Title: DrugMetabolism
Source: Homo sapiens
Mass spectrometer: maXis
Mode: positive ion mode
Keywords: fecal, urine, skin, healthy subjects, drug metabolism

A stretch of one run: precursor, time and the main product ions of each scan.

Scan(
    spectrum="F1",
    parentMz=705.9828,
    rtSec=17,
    Mz=[293.9194,364.8102,469.9209,482.0365,509.9532,510.8122,518.0093,583.7198,589.1447,591.4172,602.7513,616.8729,620.7111,622.0256,642.6928,643.8063,644.0131,645.0178,646.0145,648.0223,657.9767,705.9764],
    int=[19,20,18,38,18,22,24,21,21,31,31,29,23,38,21,28,999,233,21,32,24,115]
)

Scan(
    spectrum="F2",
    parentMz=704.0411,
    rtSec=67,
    Mz=[83.0239,298.8914,376.8352,407.9005,415.9761,490.9805,554.8300,558.8349,564.7726,574.7914,602.0136,608.6567,617.7974,633.0314,643.7985,643.9126,644.0090,644.9346,645.0102,645.1199,646.0172,646.5720],
    int=[30,22,22,21,20,15,14,18,22,23,20,14,16,13,34,27,999,26,170,19,41,19]
)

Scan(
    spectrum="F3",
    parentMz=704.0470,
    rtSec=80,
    Mz=[83.0228,84.0826,311.9839,350.9205,424.9020,456.8446,568.8018,577.9888,587.7488,602.0095,602.1599,616.8157,636.7498,639.7620,643.7082,644.0089,644.7827,644.9504,645.0084,646.0137,657.6144,661.1326],
    int=[33,40,31,22,22,32,22,29,20,35,33,33,27,20,25,999,20,42,213,43,110,20]
)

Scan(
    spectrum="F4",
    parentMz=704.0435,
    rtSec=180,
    Mz=[83.0196,218.8891,226.9574,333.1404,547.8082,552.7706,553.7427,559.8870,598.7869,599.9020,639.0216,640.7288,642.8369,644.0121,645.0129,646.0269,656.7606,673.4233],
    int=[70,55,38,34,46,74,68,30,34,42,47,82,51,999,272,44,101,30]
)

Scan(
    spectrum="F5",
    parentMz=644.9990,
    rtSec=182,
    Mz=[175.0327,176.9468,192.9030,196.1438,221.0777,246.9185,398.8389,402.7815,430.8080,440.1980,440.8098,463.9092,466.8821,489.7622,492.8032,492.9369,518.9106,540.8343,546.8316,585.9680,602.0112,604.7217],
    int=[704,681,431,999,635,568,500,726,568,726,500,454,568,500,454,386,658,681,613,363,704,454]
)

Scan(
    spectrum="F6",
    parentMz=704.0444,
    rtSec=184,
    Mz=[132.9893,294.8824,316.9050,321.9149,382.0634,447.9209,455.9970,480.8384,495.8147,501.7253,518.8962,564.6774,576.8929,582.6217,582.7016,586.0381,599.7772,616.0220,644.0135,645.0189,645.4500,646.0313],
    int=[51,32,35,35,35,35,65,40,39,28,31,34,81,43,34,58,54,34,999,196,47,104]
)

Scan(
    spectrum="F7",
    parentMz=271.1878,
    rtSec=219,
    Mz=[156.0490,227.9646,237.1465,255.1618,271.1880],
    int=[65,89,97,334,999]
)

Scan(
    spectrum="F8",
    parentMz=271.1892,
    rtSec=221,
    Mz=[172.8662,183.8774,195.1342,232.0384,240.2354,240.9530,254.2132,256.2665,264.9979,271.1854],
    int=[215,113,128,215,128,138,174,195,138,999]
)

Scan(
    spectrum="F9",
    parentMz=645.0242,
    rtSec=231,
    Mz=[226.9495,327.1462,337.0999,339.9222,346.8798,377.0174,378.8991,497.4497,506.9058,542.7138,552.0484,556.0920,573.8217,574.7420,601.0074],
    int=[692,512,692,871,871,794,999,564,743,436,692,743,589,487,512]
)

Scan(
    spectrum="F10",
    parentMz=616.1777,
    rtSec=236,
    Mz=[169.0864,243.9399,246.9785,264.9341,267.9420,269.9366,290.9249,294.1780,328.9390,331.9412,338.1113,349.9708,353.1412,356.9003,404.7740,455.9905,472.7343,476.0126,539.8832,540.0121,554.9976,557.1560],
    int=[471,542,371,414,871,785,885,400,414,571,385,485,471,385,528,557,385,385,471,999,471,385]
)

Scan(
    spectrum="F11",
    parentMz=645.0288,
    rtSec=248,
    Mz=[124.0159,158.9446,220.9323,291.9001,304.2329,312.8620,437.1300,450.7414,466.4460,479.6874,502.0774,504.8158,506.9103,517.7386,528.8212,539.8330,543.6920,552.0286,558.8225,563.9352,643.1368,645.0261],
    int=[242,147,228,154,279,257,184,140,213,140,169,162,125,213,191,154,125,221,162,162,206,999]
)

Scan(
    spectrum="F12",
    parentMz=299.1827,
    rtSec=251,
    Mz=[107.9691,220.9087,241.2100,251.9276,253.1803,263.1326,282.2751,299.1837],
    int=[51,34,37,39,133,29,52,999]
)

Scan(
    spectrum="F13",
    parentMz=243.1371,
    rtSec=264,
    Mz=[111.1160,136.9903,226.1699,232.1173,243.1351],
    int=[94,118,61,99,999]
)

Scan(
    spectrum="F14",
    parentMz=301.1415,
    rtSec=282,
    Mz=[191.1810,223.9729,244.8988,269.9907,294.8927,299.1914,299.3083,301.1445],
    int=[74,86,80,77,59,181,53,999]
)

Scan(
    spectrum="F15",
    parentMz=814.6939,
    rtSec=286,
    Mz=[158.9627,184.0492,184.0734,185.0770,304.8134,364.7856,380.7576,385.1793,388.7903,441.7378,472.7538,480.0931,496.3246,548.6999,585.9301,601.7825,667.9531,706.8578,722.0320,758.8646,794.9420,814.6843],
    int=[147,77,999,153,98,86,95,98,83,104,89,86,74,70,129,101,80,101,77,74,92,138]
)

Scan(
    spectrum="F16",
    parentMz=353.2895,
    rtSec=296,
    Mz=[82.9470,85.1016,93.0246,95.0179,113.0793,114.0770,132.0932,142.1119,147.0871,149.0984,197.1748,227.2001,271.2468,295.2883,296.2856,313.2939,314.2960,331.3044,331.8929,332.3065,339.2274,353.2865],
    int=[110,97,84,113,184,206,106,110,242,87,155,110,81,251,119,174,90,999,77,441,135,174]
)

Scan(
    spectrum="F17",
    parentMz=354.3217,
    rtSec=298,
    Mz=[75.0273,77.0088,95.0144,113.0785,117.0726,131.0925,147.0818,159.1246,163.9632,167.1793,212.2436,265.2255,267.2478,275.2390,308.9036,313.3020,314.2963,331.3036,332.3126,349.3000,352.2902,354.3201],
    int=[198,72,96,297,180,96,114,132,108,81,75,117,90,75,117,147,225,999,219,72,96,447]
)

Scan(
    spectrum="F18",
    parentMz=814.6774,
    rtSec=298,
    Mz=[81.0387,184.0722,234.9912,361.2300,402.2513,449.9025,480.8105,502.8922,543.9180,552.6547,581.7841,598.9971,613.7513,643.5806,715.6363,733.9822,734.4716,735.5508,811.2541,812.6884],
    int=[65,999,71,112,50,106,35,78,54,50,54,37,52,61,69,50,67,45,37,43]
)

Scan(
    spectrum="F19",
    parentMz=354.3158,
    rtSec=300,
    Mz=[75.0285,95.0210,103.0573,111.1146,113.0809,127.0930,131.0872,147.0812,233.9922,265.2426,268.2575,285.2622,295.2660,296.2597,299.0930,313.2885,314.2851,315.2961,330.9952,331.3060,334.2542,349.3314],
    int=[179,103,71,81,103,76,199,101,124,78,63,91,73,71,83,275,106,96,73,999,121,126]
)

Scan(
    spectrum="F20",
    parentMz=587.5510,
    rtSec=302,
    Mz=[99.9874,125.0318,200.9499,264.8516,347.8570,407.8104,409.8102,440.7766,448.1011,518.9790,521.0131,522.0386,531.9410,534.7631,539.1832,547.4742,558.0148,576.8120,584.4487,584.5479,585.3010,587.5487],
    int=[96,87,90,58,84,99,78,64,99,73,81,78,90,49,75,116,67,102,61,93,78,999]
)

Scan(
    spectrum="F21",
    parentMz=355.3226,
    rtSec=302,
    Mz=[75.0291,101.0427,113.0789,117.0746,118.0757,125.1340,131.0896,143.0889,147.0844,157.9894,177.1366,201.1685,221.2205,226.2079,268.1126,313.0644,313.2932,331.3037,332.3004,349.3122,350.3190,353.3036],
    int=[118,297,179,109,127,100,336,109,221,130,142,103,124,103,100,112,230,999,115,109,103,115]
)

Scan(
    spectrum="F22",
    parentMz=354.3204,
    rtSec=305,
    Mz=[77.0074,95.0165,99.0635,100.0690,113.0837,123.0261,131.0814,145.1080,147.0839,163.1192,197.1317,213.1411,245.2279,270.0360,296.2800,312.2686,313.2888,329.2899,331.3015,332.3047,349.3079,354.3184],
    int=[78,82,114,111,124,124,104,144,127,140,108,118,101,98,140,114,199,91,999,271,82,134]
)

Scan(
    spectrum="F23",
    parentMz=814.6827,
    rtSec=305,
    Mz=[118.0235,149.0520,184.0742,186.0741,238.9053,260.9443,327.8357,365.9058,373.2292,394.8338,397.9948,425.6640,438.3546,475.1755,503.9894,505.4749,680.0145,702.9537,720.4896,788.8342,802.1724,814.6841],
    int=[59,39,999,87,46,35,58,48,55,53,42,34,46,46,34,32,31,36,35,35,34,270]
)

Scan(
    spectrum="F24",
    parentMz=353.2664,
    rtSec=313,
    Mz=[75.0287,77.0069,89.0454,95.0219,101.0514,111.0630,111.1190,117.0549,117.0742,129.0756,131.0922,147.0836,153.1089,225.8219,313.2978,314.2904,331.3027,332.2647,332.3062,342.7818,351.2229,353.2690],
    int=[125,220,92,123,79,95,150,76,273,97,208,72,76,74,354,162,742,76,111,125,97,999]
)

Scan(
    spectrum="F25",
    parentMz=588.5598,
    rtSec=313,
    Mz=[82.9349,198.8607,200.8562,222.0120,265.0353,290.9448,299.1410,397.2646,417.1100,420.7346,422.7073,453.2347,456.0309,466.6871,473.3821,516.1296,530.7695,541.7129,547.0630,585.4310,586.0372,588.5515],
    int=[224,252,147,189,147,279,335,203,217,210,189,154,168,231,238,196,217,210,266,238,238,999]
)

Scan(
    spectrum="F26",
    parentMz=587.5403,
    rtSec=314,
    Mz=[82.9460,193.9515,198.8657,252.2702,256.8184,291.2327,295.1674,297.8203,299.1370,339.2521,342.8021,391.2460,423.7173,442.7393,446.7169,482.6724,485.1323,522.7304,532.1238,542.5845,565.2073,568.1633],
    int=[571,632,713,428,876,999,591,591,673,408,510,530,448,591,448,469,448,428,448,367,408,428]
)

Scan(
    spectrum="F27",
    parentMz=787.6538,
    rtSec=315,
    Mz=[86.1215,126.1499,184.0740,185.0713,240.8699,242.8494,305.2459,331.2938,339.1907,349.1857,388.6556,400.2491,419.2614,476.7502,488.0096,612.6511,657.2171,658.6111,721.0498,740.1261,757.4449,787.6638],
    int=[46,59,999,48,50,91,54,71,64,61,66,50,87,50,50,59,52,54,45,59,57,152]
)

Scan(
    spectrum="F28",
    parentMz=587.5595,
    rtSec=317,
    Mz=[205.1563,217.9379,254.8219,283.2567,295.1574,299.1217,324.1267,368.8574,387.1013,395.8845,404.9693,449.1527,460.3310,477.0707,485.4065,493.6565,494.9838,580.8701,584.4824,585.9910,586.0251,587.5507],
    int=[68,85,63,65,99,65,65,63,73,70,77,80,75,73,94,70,68,58,85,80,85,999]
)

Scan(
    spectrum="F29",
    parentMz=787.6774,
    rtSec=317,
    Mz=[162.9082,184.0748,185.0770,185.8960,215.0985,223.8840,224.1099,254.9397,295.8885,326.2669,341.8002,352.2913,465.8358,483.0159,587.5413,595.6855,702.5562,709.0593,720.0613,766.0603,784.6225,787.6665],
    int=[93,999,93,57,58,49,64,49,51,42,62,38,38,47,47,69,49,53,55,62,40,188]
)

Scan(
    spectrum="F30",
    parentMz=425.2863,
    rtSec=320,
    Mz=[195.1042,204.0135,205.0442,205.8691,315.1082,318.7720,326.8091,327.8102,358.0940,369.3235,373.8112,377.1152,383.3171,396.2172,406.8312,414.2844,423.2823,425.2920],
    int=[60,62,57,82,60,70,102,60,57,40,75,62,60,62,92,115,107,999]
)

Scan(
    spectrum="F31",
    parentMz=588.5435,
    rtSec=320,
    Mz=[80.9490,148.9853,228.0370,242.8506,277.8324,310.8387,314.7993,383.8323,417.9821,420.0489,449.3953,512.8618,525.1155,563.2028,585.3800,586.4429,586.5007],
    int=[791,562,812,687,354,416,583,687,708,478,645,458,624,666,416,333,999]
)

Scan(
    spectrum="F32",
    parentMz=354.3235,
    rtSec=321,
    Mz=[75.0287,85.0492,97.1018,107.0524,118.0763,129.0742,131.0897,145.1038,147.0854,147.1122,155.1828,189.0388,262.2285,295.2849,303.2691,308.8978,313.2894,331.3033,332.3110,349.3109,350.3159,354.3190],
    int=[123,65,68,48,56,138,178,51,158,49,54,76,49,95,65,66,365,999,243,76,55,406]
)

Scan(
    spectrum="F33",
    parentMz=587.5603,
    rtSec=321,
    Mz=[136.0503,138.9045,163.9703,183.0595,220.8299,245.9248,246.1063,252.8662,258.8184,315.0199,326.8129,342.7747,367.8211,381.8560,400.2228,457.7478,506.8127,511.1039,522.9401,565.8726,585.4152,585.5364],
    int=[906,843,780,812,874,500,906,624,687,593,718,562,750,968,562,687,843,531,937,656,999,562]
)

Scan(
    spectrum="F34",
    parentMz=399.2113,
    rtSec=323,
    Mz=[80.9461,96.0924,115.9678,156.1382,158.9643,169.0481,244.0822,266.9302,267.8436,304.1420,313.0546,339.1521,339.2233,357.2936,369.0588,377.1964,378.0067,379.3165,391.3391,397.2078,397.3231,399.2094],
    int=[44,97,86,88,62,49,39,67,65,74,51,44,60,69,58,51,60,127,60,37,113,999]
)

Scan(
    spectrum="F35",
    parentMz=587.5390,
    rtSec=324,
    Mz=[90.9789,186.8836,196.8681,198.0426,232.1037,284.8044,367.7982,392.7939,397.2867,441.8737,458.2088,466.7467,472.7365,478.0562,483.2695,515.0808,585.4590],
    int=[775,408,367,449,734,530,571,734,530,469,999,408,428,632,530,713,652]
)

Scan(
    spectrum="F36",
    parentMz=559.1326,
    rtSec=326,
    Mz=[171.1037,227.0440,262.9311,272.8528,274.8423,301.0549,307.2614,327.9638,339.0436,344.7967,355.0714,357.0678,358.0707,373.1046,374.0972,389.9747,415.3513,423.8415,432.8446,449.7661,556.4982,559.1294],
    int=[34,38,46,34,45,38,38,50,33,37,67,34,36,68,36,61,32,36,49,54,44,999]
)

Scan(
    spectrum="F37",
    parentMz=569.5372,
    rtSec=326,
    Mz=[179.0271,218.9142,255.1168,279.8874,296.1503,299.2903,310.3344,328.3609,329.3342,341.1932,398.7369,410.6801,414.7396,484.0027,486.1157,488.0333,506.2179,550.1287,551.5234,567.2646,567.5734,569.5306],
    int=[82,90,87,82,85,77,228,85,103,93,87,109,85,135,80,85,101,101,148,109,132,999]
)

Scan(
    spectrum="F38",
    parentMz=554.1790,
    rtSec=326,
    Mz=[153.1278,207.0905,223.0664,225.0582,226.0485,281.0522,283.0601,285.0075,286.0153,297.0758,299.0640,354.2756,354.9631,355.0690,356.0731,357.3186,371.1058,372.0952,440.7256,522.4185,551.6290,552.6337],
    int=[92,89,110,129,127,143,140,127,116,127,164,129,97,999,118,94,388,127,94,108,291,194]
)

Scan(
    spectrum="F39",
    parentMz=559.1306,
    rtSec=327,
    Mz=[211.0122,223.0543,224.0628,225.0614,235.8631,282.3096,286.0120,287.1928,302.2159,357.0632,358.0686,365.1773,370.9548,373.1137,385.9856,392.0966,426.7881,442.9766,455.3734,514.3134,548.4060,559.1288],
    int=[52,34,30,105,30,50,33,33,37,87,33,33,35,28,42,38,37,35,29,33,29,999]
)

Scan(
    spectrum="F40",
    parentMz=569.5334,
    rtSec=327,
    Mz=[80.9519,87.8993,220.8515,285.2466,309.1880,310.3029,330.9293,331.3046,355.9882,363.8716,383.1690,409.6632,531.9406,541.3576,551.4156,551.5312,551.6782,563.8593,566.5765,567.4338,567.5712,569.5317],
    int=[53,47,40,65,65,152,46,40,68,55,36,44,42,51,63,65,59,42,167,36,139,999]
)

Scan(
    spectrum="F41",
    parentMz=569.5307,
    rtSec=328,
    Mz=[163.1488,258.8100,266.8731,282.2794,283.2890,299.3027,309.1917,310.3107,311.3177,322.2448,329.3221,332.3203,347.0919,392.2490,414.7114,487.1028,546.9832,566.5325,566.5704,567.2941,567.5769,569.5322],
    int=[36,41,38,82,98,80,37,90,78,47,55,62,37,43,68,40,38,61,242,37,91,999]
)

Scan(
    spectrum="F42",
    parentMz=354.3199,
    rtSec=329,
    Mz=[75.0291,77.0061,78.0079,80.9492,85.1010,87.0647,99.0655,113.0778,129.0721,131.0885,132.0891,145.1200,153.1608,169.1389,195.0736,297.2758,313.2968,331.3007,332.3112,333.2990,339.2600,354.3234],
    int=[99,116,111,87,65,57,55,227,57,79,60,57,67,67,59,62,514,999,338,84,57,615]
)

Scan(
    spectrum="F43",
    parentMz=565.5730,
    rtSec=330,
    Mz=[129.0702,142.9411,244.8403,281.2962,282.2817,283.2790,291.1538,299.2747,299.3091,309.2951,309.3171,310.3130,311.3059,327.3391,398.8268,425.2200,431.8642,436.4113,521.0109,524.4119,563.3158,565.5695],
    int=[115,115,115,217,335,169,88,98,335,105,129,610,237,647,95,88,139,122,102,122,115,999]
)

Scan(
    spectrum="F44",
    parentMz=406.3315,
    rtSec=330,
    Mz=[90.9804,143.0892,184.0753,191.0705,199.0229,208.8758,221.1682,263.8854,351.1795,360.2878,360.3181,361.3236,366.8494,400.7983,406.3258],
    int=[66,70,104,57,47,63,53,89,53,44,171,114,80,51,999]
)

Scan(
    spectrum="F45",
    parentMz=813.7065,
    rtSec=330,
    Mz=[80.9456,104.9647,124.9986,146.9786,184.0740,184.1085,184.8934,185.0747,186.0827,264.2679,285.8146,346.7862,355.0594,500.1692,562.8199,584.3516,714.4452,795.7008,799.1666,809.5978,810.5035,810.5597],
    int=[19,20,20,16,999,35,28,160,24,19,20,20,19,25,21,16,20,33,20,16,17,27]
)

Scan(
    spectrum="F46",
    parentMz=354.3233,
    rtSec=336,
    Mz=[77.0073,79.0218,95.0163,97.0478,97.1018,105.0758,113.0785,118.0774,129.0743,131.0904,141.1043,147.0803,149.0997,246.2364,275.2338,293.2634,295.2821,313.2925,331.3061,332.3051,349.3184,354.3259],
    int=[278,119,244,137,106,112,184,103,103,368,115,119,384,112,100,134,309,659,999,184,106,272]
)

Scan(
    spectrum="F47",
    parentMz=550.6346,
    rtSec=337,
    Mz=[80.9405,107.9631,218.9746,237.1118,248.9184,252.9070,253.1007,298.3479,307.0049,365.2299,385.2831,439.6869,491.1837,494.1337,513.2058,517.2986,541.9669,543.7280,548.2383,548.4258,548.6274,550.6303],
    int=[57,81,57,86,91,81,103,117,60,101,120,60,72,84,86,77,96,122,60,125,69,999]
)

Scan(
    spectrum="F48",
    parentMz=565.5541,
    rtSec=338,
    Mz=[260.8376,281.2948,282.2774,283.2846,284.2885,299.3053,307.9083,309.3237,310.3100,323.2135,327.3359,328.3432,331.3062,385.3108,395.2029,398.7384,446.6992,504.2578,520.2934,524.4092,524.9190,563.2726],
    int=[107,585,856,215,119,876,143,382,999,123,597,139,135,111,171,115,115,111,135,163,119,115]
)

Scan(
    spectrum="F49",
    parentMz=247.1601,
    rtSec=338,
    Mz=[124.0870,125.0945,148.0911,166.1182,185.1283,189.1130,206.1358,221.1515,230.0990,247.1587],
    int=[999,158,142,58,73,53,53,89,76,71]
)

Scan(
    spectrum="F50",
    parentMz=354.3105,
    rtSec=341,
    Mz=[75.0344,77.0076,95.0180,108.0581,113.0771,129.1666,131.0902,148.0701,148.1203,153.0931,159.1189,161.0963,167.1075,216.9296,305.1393,308.8945,313.2946,315.2977,331.3029,332.2994,333.3163,349.3076],
    int=[39,150,62,37,68,34,43,36,47,33,33,32,38,49,35,40,254,38,999,86,43,41]
)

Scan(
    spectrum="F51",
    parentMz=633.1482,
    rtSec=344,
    Mz=[149.0484,224.0609,225.0574,269.9874,283.0561,285.0027,287.0093,297.0773,303.0814,355.0713,357.0765,359.0261,371.1052,373.1104,374.0136,374.0948,375.0991,381.3160,430.0900,441.3311,447.1302,633.1504],
    int=[25,35,25,19,43,19,48,19,22,28,49,20,60,53,25,53,23,24,19,21,65,999]
)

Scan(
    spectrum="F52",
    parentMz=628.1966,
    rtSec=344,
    Mz=[190.8527,223.0602,225.0446,281.0495,285.0088,297.0793,299.0616,300.0596,341.0143,355.0698,356.0688,357.0756,359.0226,371.1006,372.1029,373.1050,429.0859,445.1182,458.6948,585.5359,614.4918,625.0400],
    int=[115,415,243,343,260,129,246,189,143,730,639,289,140,999,157,309,160,180,140,115,117,120]
)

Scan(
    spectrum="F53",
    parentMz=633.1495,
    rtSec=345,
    Mz=[185.9022,223.0688,224.0631,225.0605,281.0524,288.0068,293.1057,299.0592,301.0559,355.0681,356.0764,357.0748,358.0647,371.1000,373.0991,374.0987,375.0976,382.2947,447.1169,448.1237,603.3990,633.1520],
    int=[17,37,18,27,17,17,17,32,19,55,64,49,27,61,166,54,21,17,26,18,22,999]
)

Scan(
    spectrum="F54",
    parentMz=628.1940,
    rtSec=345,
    Mz=[223.0640,225.0502,267.0033,281.0520,285.0085,286.0093,287.0042,297.0852,299.0558,300.0538,355.0683,356.0702,357.0678,360.0125,371.1017,372.1061,373.1009,374.1086,392.3052,430.0904,445.1204,547.8795],
    int=[692,172,211,252,124,84,73,331,249,84,999,291,186,97,972,402,94,78,85,90,112,63]
)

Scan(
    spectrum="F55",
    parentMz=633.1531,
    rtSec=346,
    Mz=[158.9847,186.9815,209.1271,223.0605,250.9874,260.9454,262.2525,282.0529,283.0960,295.0464,356.0734,357.0448,371.1000,373.1107,375.0733,419.8015,422.9171,446.1184,463.6933,467.1866,491.9813,633.1503],
    int=[35,32,32,52,36,30,47,32,30,30,33,43,32,52,32,34,34,49,45,36,32,999]
)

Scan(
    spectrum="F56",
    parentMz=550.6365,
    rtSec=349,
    Mz=[118.9643,238.2554,271.0101,285.8107,297.0865,299.3481,326.7420,329.8892,359.7826,380.9302,384.2816,418.7243,419.2016,434.7327,435.9607,477.5812,491.1422,493.1899,519.0618,548.0476,550.6309],
    int=[37,56,56,39,61,61,58,56,61,69,54,39,43,52,67,59,50,78,52,50,999]
)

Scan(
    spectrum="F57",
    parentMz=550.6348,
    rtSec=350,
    Mz=[173.9842,200.9505,211.1384,238.8611,240.0976,247.9892,251.0910,285.2388,298.2147,305.1476,378.8117,381.1771,489.1960,506.7686,527.9731,530.3828,533.4114,548.5308,550.6290],
    int=[58,45,89,45,62,52,83,54,60,58,56,45,60,47,54,60,52,43,999]
)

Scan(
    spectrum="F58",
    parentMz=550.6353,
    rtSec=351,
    Mz=[80.9508,99.0821,196.8634,247.0443,264.1387,270.1520,298.3465,298.7880,299.3471,373.0677,379.7664,393.1921,432.7858,461.2871,487.4341,504.7340,506.1368,544.7194,547.3897,548.2760,548.4157,550.6284],
    int=[37,55,47,51,55,61,61,42,40,53,69,58,47,40,37,39,53,45,53,50,39,999]
)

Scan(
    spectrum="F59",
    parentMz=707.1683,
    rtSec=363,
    Mz=[97.0620,161.0119,195.0736,239.0930,254.9725,256.8233,335.2155,343.0118,352.8312,357.0681,367.3404,371.8170,381.7964,450.4795,488.6801,495.2524,501.8999,531.4511,570.4575,703.5790,704.6183,707.1727],
    int=[128,99,109,105,105,102,102,147,121,105,105,112,124,121,169,109,99,115,105,109,109,999]
)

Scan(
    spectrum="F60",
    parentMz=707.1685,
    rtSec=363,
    Mz=[83.0229,225.0640,282.0488,287.0042,298.0831,299.0793,301.0594,354.0174,355.0573,356.0677,357.0708,371.0913,372.1072,411.1956,429.0913,433.0917,447.1236,469.1217,499.7984,645.0294,646.3854,707.1726],
    int=[22,26,16,17,20,20,25,20,20,27,31,32,22,20,36,18,27,21,21,22,17,999]
)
